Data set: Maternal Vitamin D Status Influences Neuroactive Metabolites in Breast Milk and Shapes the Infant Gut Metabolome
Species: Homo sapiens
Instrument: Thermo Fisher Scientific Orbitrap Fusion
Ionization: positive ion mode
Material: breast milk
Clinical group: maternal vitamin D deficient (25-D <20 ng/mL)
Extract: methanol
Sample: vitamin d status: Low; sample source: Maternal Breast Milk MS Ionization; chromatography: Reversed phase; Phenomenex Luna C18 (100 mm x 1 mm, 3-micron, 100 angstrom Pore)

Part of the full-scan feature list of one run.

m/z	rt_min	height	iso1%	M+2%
150.0549	1.93	1.3e4	-	-
343.1101	1.94	5.4e4	-	-
325.1007	1.94	5.2e4	-	-
163.0642	1.95	2.6e4	-	-
186.0776	1.95	2.5e4	-	-
459.1897	1.95	1.6e4	-	-
427.1918	1.95	1.6e4	-	-
200.1281	1.95	1.3e4	-	-
184.0782	1.96	2.9e4	-	-
138.0550	1.96	2.1e4	-	-
161.0445	1.97	2.0e4	-	-
534.2387	1.98	4.9e4	-	-
207.0499	1.98	2.4e4	-	-
387.1131	1.98	2.0e4	-	-
168.0655	1.98	1.6e4	-	-
343.0998	1.98	1.3e4	-	-
371.3003	1.99	6.3e4	20	-
376.1446	1.99	1.8e4	-	-
325.0910	1.99	1.5e4	-	-
578.2285	1.99	1.4e4	-	-
189.0394	1.99	1.3e4	-	-
371.2891	1.99	1.3e4	-	-
635.2381	2.00	1.2e5	-	-
204.0866	2.00	9.4e4	-	-
325.1259	2.00	6.3e4	-	-
636.2335	2.00	6.1e4	-	-
222.0972	2.00	3.6e4	-	-
522.2022	2.00	1.7e4	-	-
366.1395	2.01	5.2e4	-	-
617.2275	2.01	2.7e4	-	-
217.0706	2.01	2.6e4	-	-
564.2127	2.01	1.8e4	-	-
637.2375	2.03	1.5e4	-	-
535.2421	2.03	1.4e4	-	-
273.0968	2.03	7.1e4	-	-
255.0863	2.03	3.2e4	-	-
310.1213	2.04	5.9e4	-	-
291.1074	2.04	4.5e4	-	-
506.2073	2.05	8.0e4	23	-
343.1388	2.05	3.0e4	-	-
199.0601	2.05	1.6e4	-	-
371.3007	2.06	7.7e4	22	-
325.1014	2.06	4.3e4	-	-
335.0638	2.06	3.5e4	-	-
537.1969	2.06	2.8e4	-	-
274.1002	2.07	1.2e4	-	-
343.1353	2.08	7.3e4	-	-
152.0567	2.08	4.3e4	-	-
186.1124	2.08	4.0e4	-	-
606.2596	2.08	3.4e4	33	-
636.2420	2.08	2.2e4	-	-
325.1238	2.09	7.4e4	-	-
327.1285	2.09	5.7e4	-	-
610.2252	2.09	4.0e4	56	-
488.3940	2.09	3.9e4	32	-
537.6985	2.09	1.4e4	-	-
282.1196	2.09	1.3e4	-	-
434.1864	2.09	2.8e4	-	-
343.1422	2.09	1.8e4	-	-
456.1707	2.09	1.4e4	-	-
181.0707	2.10	1.0e5	-	-
218.1387	2.10	4.3e4	-	-
202.1802	2.10	4.2e4	-	-
223.1692	2.10	1.2e4	-	-
189.1234	2.10	1.2e4	-	-
162.0761	2.11	1.4e4	-	-
148.0968	2.11	1.2e4	-	-
325.1276	2.12	2.6e4	-	-
163.0649	2.13	1.9e4	-	-
325.1311	2.13	1.5e4	-	-
625.6762	2.13	1.5e4	-	-
541.6421	2.14	1.1e5	-	-
398.1653	2.14	1.2e4	-	-
430.1915	2.15	7.2e4	18	-
325.1240	2.15	5.8e4	-	-
192.9794	2.15	3.2e4	-	-
140.0818	2.15	2.6e4	-	-
343.1039	2.15	1.5e4	-	-
616.1678	2.15	1.3e4	-	-
325.0938	2.15	1.3e4	-	-
246.0489	2.16	4.2e4	-	-
354.6096	2.16	3.5e4	-	-
533.6560	2.16	2.9e4	-	-
373.0799	2.16	1.8e4	-	-
245.0487	2.17	4.1e4	28	-
540.6375	2.17	1.2e4	-	-
448.2020	2.18	6.6e4	19	-
117.1023	2.18	5.6e4	-	-
416.1760	2.18	4.5e4	-	-
372.1498	2.18	3.0e4	-	-
174.0448	2.18	1.5e4	-	-
229.0738	2.18	1.5e4	-	-
431.1865	2.18	1.3e4	-	-
533.1544	2.18	7.1e4	16	-
369.0856	2.18	3.8e4	69	-
236.0434	2.18	3.0e4	-	-
540.1427	2.18	2.0e4	-	-
444.3679	2.18	1.8e4	-	-
383.0841	2.18	1.6e4	-	-
411.0680	2.18	1.4e4	-	-
488.0817	2.19	5.1e4	-	-
237.0625	2.19	3.8e4	-	-
363.0999	2.19	1.5e4	-	-
402.1603	2.20	5.0e4	21	-
203.5634	2.20	1.9e4	-	-
445.1096	2.20	1.3e4	-	-
354.1082	2.21	8.7e4	12	-
614.1688	2.21	6.0e4	-	-
525.1656	2.21	4.5e4	62	-
106.0864	2.21	3.1e4	-	-
113.0710	2.21	1.9e4	-	-
427.1368	2.21	1.8e4	-	-
247.0466	2.21	1.7e4	-	-
145.0971	2.21	1.3e4	-	-
371.3000	2.22	6.2e4	-	-
183.0501	2.22	2.6e4	-	-
540.6430	2.22	1.4e4	-	-
163.0559	2.22	1.3e4	-	-
211.5521	2.23	4.3e4	20	-
444.6137	2.23	1.7e4	-	-
372.0809	2.24	8.7e4	32	-
219.5383	2.24	3.0e4	-	-
258.0059	2.24	1.9e4	-	-
343.1057	2.24	1.8e4	-	-
614.6705	2.25	3.4e4	111	-
492.1737	2.25	2.2e4	-	-
435.1255	2.25	2.3e4	-	-
367.0816	2.25	2.0e4	-	-
606.1828	2.25	1.9e4	-	-
220.5385	2.26	7.3e4	16	-
321.2276	2.26	3.8e4	-	-
443.6134	2.26	2.9e4	-	-
191.9716	2.26	2.0e4	-	-
414.3574	2.26	2.0e4	-	-
209.0305	2.26	1.7e4	-	-
371.3439	2.26	1.5e4	-	-
393.2973	2.26	1.3e4	-	-
181.0708	2.27	6.3e4	-	-
150.0583	2.27	2.7e4	-	-
198.9688	2.27	1.4e4	-	-
396.0346	2.28	7.9e4	-	-
615.6711	2.28	1.9e4	-	-
191.0200	2.28	1.6e4	-	-
443.1116	2.29	8.7e4	-	-
210.5330	2.29	8.5e4	20	-
191.0389	2.29	5.0e4	20	-
200.0253	2.29	3.5e4	-	-
199.0251	2.29	3.3e4	-	-
303.2169	2.29	3.2e4	-	-
437.0610	2.29	1.6e4	-	-
182.0336	2.29	1.6e4	-	-
414.0450	2.29	1.4e4	-	-
440.0447	2.29	1.2e4	-	-
444.1122	2.30	4.3e4	-	-
127.9794	2.30	1.7e4	-	-
190.0198	2.30	4.0e4	-	-
292.5673	2.30	1.5e4	-	-
211.5332	2.30	1.5e4	-	-
371.4013	2.30	1.2e4	-	-
490.1845	2.31	4.1e4	-	-
221.5362	2.31	3.3e4	-	-
343.1075	2.31	1.3e4	-	-
120.1019	2.32	2.9e4	-	-
293.5675	2.32	2.3e4	-	-
446.3834	2.32	2.2e4	-	-
445.0483	2.32	1.9e4	-	-
409.2711	2.34	3.1e4	-	-
114.9716	2.34	2.1e4	-	-
527.1366	2.35	4.2e4	-	-
200.0442	2.35	2.8e4	-	-
511.1627	2.35	2.1e4	-	-
516.1402	2.35	1.4e4	-	-
443.0476	2.36	9.9e4	-	-
343.1105	2.36	1.9e4	-	-
588.0972	2.36	1.2e4	-	-
128.9508	2.37	4.1e4	-	-
325.1009	2.37	1.7e4	-	-
264.0678	2.37	1.6e4	-	-
371.3392	2.37	2.5e4	-	-
182.9851	2.38	4.1e4	-	-
371.2636	2.38	1.6e4	-	-
273.0542	2.38	1.6e4	-	-
154.9902	2.38	1.3e4	-	-
163.9767	2.39	2.9e4	-	-
372.3039	2.40	1.9e4	-	-
201.0230	2.40	1.4e4	-	-
150.9688	2.40	1.3e4	-	-
272.0539	2.40	2.8e4	-	-
371.3495	2.40	1.4e4	-	-
371.2283	2.41	1.3e4	-	-
251.0761	2.41	1.3e4	-	-
139.9879	2.42	2.4e4	-	-
371.2885	2.42	1.7e4	-	-
146.9613	2.42	1.3e4	-	-
444.0511	2.43	1.7e4	-	-
115.9641	2.43	1.7e4	-	-
542.0921	2.43	1.4e4	-	-
234.9899	2.43	1.2e4	-	-
104.0707	2.44	1.6e4	-	-
458.3834	2.45	1.3e4	-	-
149.9610	2.46	2.2e4	-	-
397.0424	2.46	1.7e4	-	-
371.3001	2.48	8.0e4	19	-
143.9590	2.49	1.4e4	-	-
260.0529	2.50	1.3e4	-	-
371.3442	2.52	1.4e4	-	-
139.9633	2.52	1.2e4	-	-
177.9560	2.52	2.0e4	-	-
324.0591	2.53	4.0e4	-	-
132.9583	2.53	1.8e4	-	-
311.1165	2.54	2.2e4	-	-
372.3005	2.54	1.6e4	-	-
344.0853	2.56	2.4e4	-	-
434.3006	2.58	1.3e4	-	-
371.3005	2.60	8.3e4	24	-
335.0738	2.60	2.3e4	-	-
587.1574	2.61	1.2e4	-	-
603.1521	2.62	2.0e4	-	-
441.0999	2.63	5.1e4	17	-
243.0264	2.63	2.2e4	-	-
261.0369	2.63	3.4e4	-	-
371.3501	2.63	1.6e4	-	-
423.0894	2.64	3.2e4	-	-
172.9563	2.67	1.7e4	-	-
204.0866	2.68	2.5e4	-	-
149.9404	2.68	2.1e4	-	-
173.0210	2.68	1.8e4	-	-
433.0190	2.69	8.2e4	15	32
515.1365	2.69	2.5e4	-	-
432.0112	2.69	2.0e4	-	-
131.9298	2.69	1.9e4	-	-
437.0155	2.69	1.5e4	-	-
122.0601	2.69	1.3e4	-	-
186.0761	2.69	1.4e4	-	-
644.1783	2.72	1.2e4	-	-
369.3192	2.73	1.7e4	-	-
371.3006	2.74	8.3e4	-	-
371.3667	2.75	2.1e4	-	-
434.3006	2.77	1.3e4	-	-
371.3442	2.79	1.8e4	-	-
404.3453	2.79	1.3e4	-	-
371.2647	2.80	2.1e4	-	-
167.1431	2.81	1.3e4	-	-
372.3038	2.83	2.1e4	-	-
371.3997	2.84	1.5e4	-	-
203.1067	2.85	2.6e4	-	-
454.6196	2.86	2.1e4	-	-
237.1336	2.86	1.3e4	-	-
166.0533	2.86	2.4e4	-	-
148.0427	2.87	1.3e4	-	-
269.2838	2.88	1.9e4	-	-
372.1006	2.89	1.6e4	-	-
507.6439	2.89	1.4e4	-	-
169.0521	2.89	1.2e4	-	-
284.0529	2.90	1.9e4	-	-
150.0444	2.90	1.7e4	-	-
451.2904	2.90	1.2e4	-	-
443.0477	2.91	9.3e4	-	-
328.5978	2.91	1.4e4	-	-
221.1172	2.92	1.7e4	-	-
291.1981	2.92	1.3e4	-	-
277.1798	2.93	4.9e4	-	-
279.2318	2.93	1.2e4	-	-
286.9694	2.93	3.7e4	-	-
302.0634	2.93	1.4e4	-	-
515.6299	2.94	5.2e4	53	-
136.9532	2.94	4.1e4	-	-
146.9375	2.94	1.2e4	-	-
444.0510	2.95	1.8e4	-	-
406.3246	2.95	1.7e4	-	-
387.3104	2.96	4.1e4	-	-
164.9481	2.96	3.1e4	-	-
371.4029	2.96	1.4e4	-	-
403.3419	2.96	7.8e4	23	-
118.9426	2.96	5.0e4	-	-
516.6310	2.96	2.3e4	43	-
288.9664	2.96	2.2e4	-	-
537.1967	2.96	2.1e4	-	-
257.2475	2.96	1.4e4	-	-
434.3006	2.96	1.3e4	-	-
335.5675	2.97	2.7e4	-	-
181.0689	2.97	2.1e4	-	-
336.5866	2.98	3.4e4	30	-
573.7088	2.98	1.3e4	-	-
166.0499	2.98	1.2e4	-	-
346.5707	2.99	2.4e4	-	-
373.0982	2.99	1.3e4	-	-
405.3212	2.99	8.0e4	-	-
371.3007	2.99	7.2e4	-	-
610.2251	2.99	6.2e4	53	-
345.5731	2.99	5.4e4	27	-
500.1785	2.99	4.8e4	41	-
616.2070	2.99	3.7e4	36	-
166.0724	2.99	2.8e4	-	-
491.1733	2.99	2.4e4	-	-
456.1707	2.99	2.1e4	45	-
343.5751	2.99	1.3e4	-	-
295.2631	2.99	1.2e4	-	-
615.1533	3.00	2.2e4	-	-
292.1026	3.02	1.0e5	14	-
133.0496	3.02	1.5e4	-	-
371.3305	3.04	8.9e4	-	-
274.0921	3.04	5.6e4	-	-
527.6393	3.04	3.3e4	-	-
573.2069	3.04	2.3e4	-	-
526.6341	3.06	2.9e4	-	-
527.1376	3.07	7.9e4	35	-
519.1519	3.07	1.5e4	-	-
528.6401	3.08	1.5e4	-	-
371.3616	3.09	1.8e4	-	-
192.9794	3.11	1.4e4	-	-
371.3482	3.11	1.3e4	-	-
511.1510	3.12	1.7e4	-	-
371.2926	3.13	1.4e4	-	-
371.2878	3.13	1.2e4	-	-
185.0305	3.14	1.3e4	-	-
371.2607	3.17	1.7e4	-	-
371.3989	3.17	1.2e4	-	-
218.1387	3.19	2.9e4	-	-
221.5362	3.20	1.4e4	-	-
513.2000	3.23	3.1e4	-	-
191.0389	3.23	2.4e4	-	-
372.3016	3.23	1.3e4	-	-
432.1707	3.24	4.4e4	17	-
362.0972	3.24	2.9e4	-	-
371.3005	3.26	8.7e4	-	-
147.0441	3.26	1.3e4	-	-
137.0458	3.28	1.3e4	-	-
371.2284	3.29	1.5e4	-	-
190.0198	3.29	2.3e4	-	-
371.3665	3.29	2.0e4	-	-
200.0442	3.29	1.5e4	-	-
199.0251	3.30	1.5e4	-	-
123.0441	3.32	2.6e4	-	-
165.0546	3.33	4.7e4	-	-
541.1403	3.33	3.6e4	-	-
211.5522	3.34	1.6e4	-	-
404.3452	3.34	1.5e4	-	-
524.1966	3.35	7.3e4	23	-
136.0757	3.35	4.5e4	-	-
220.5385	3.35	3.5e4	-	-
371.3003	3.37	8.4e4	24	-
541.6419	3.38	1.6e4	-	-
443.1116	3.38	1.2e4	-	-
371.3489	3.39	1.6e4	-	-
369.0856	3.39	1.3e4	-	-
259.1036	3.40	6.7e4	11	-
372.3036	3.40	2.0e4	-	-
210.5330	3.42	3.9e4	-	-
371.3625	3.42	1.5e4	-	-
404.3452	3.42	1.5e4	-	-
169.0515	3.42	1.2e4	-	-
371.3366	3.43	3.5e4	-	-
434.3008	3.44	1.5e4	-	-
169.0519	3.45	1.2e4	-	-
372.0809	3.46	2.5e4	-	-
542.1411	3.46	2.1e4	-	-
372.3012	3.46	1.5e4	-	-
369.3190	3.47	1.5e4	-	-
223.1158	3.47	1.4e4	-	-
200.0253	3.49	1.8e4	-	-
371.5850	3.51	1.8e4	-	-
135.1169	3.52	1.3e4	-	-
475.2210	3.53	1.9e4	-	-
372.3020	3.54	1.8e4	-	-
151.0241	3.54	1.6e4	-	-
635.2381	3.54	1.4e4	-	-
533.1542	3.55	1.3e4	-	-
474.2175	3.57	9.0e4	-	-
371.3450	3.57	1.9e4	-	-
502.4096	3.58	2.3e4	-	-
371.2649	3.59	2.0e4	-	-
371.4009	3.59	1.5e4	-	-
371.3005	3.61	7.7e4	25	-
371.3673	3.67	1.9e4	-	-
371.3289	3.68	9.2e4	-	-
588.0608	3.68	3.1e4	-	-
169.0516	3.68	1.3e4	-	-
201.9559	3.69	1.4e4	-	-
193.0343	3.70	1.6e4	-	-
371.3007	3.72	9.0e4	24	-
371.2286	3.72	1.5e4	-	-
404.3451	3.72	1.4e4	-	-
371.3482	3.72	1.3e4	-	-
544.0710	3.72	1.3e4	-	-
139.0026	3.72	1.3e4	-	-
215.0162	3.72	1.2e4	-	-
147.0288	3.73	2.0e4	-	-
219.9665	3.73	2.0e4	-	-
175.0237	3.74	2.0e4	-	-
129.0183	3.75	2.9e4	-	-
437.9723	3.75	1.6e4	-	-
371.4009	3.75	1.2e4	-	-
369.3192	3.76	1.4e4	-	-
157.0132	3.76	1.3e4	-	-
242.9824	3.77	2.3e4	-	-
404.3451	3.77	1.5e4	-	-
371.2874	3.77	1.3e4	-	-
153.0407	3.78	2.5e4	-	-
287.9800	3.78	2.2e4	-	-
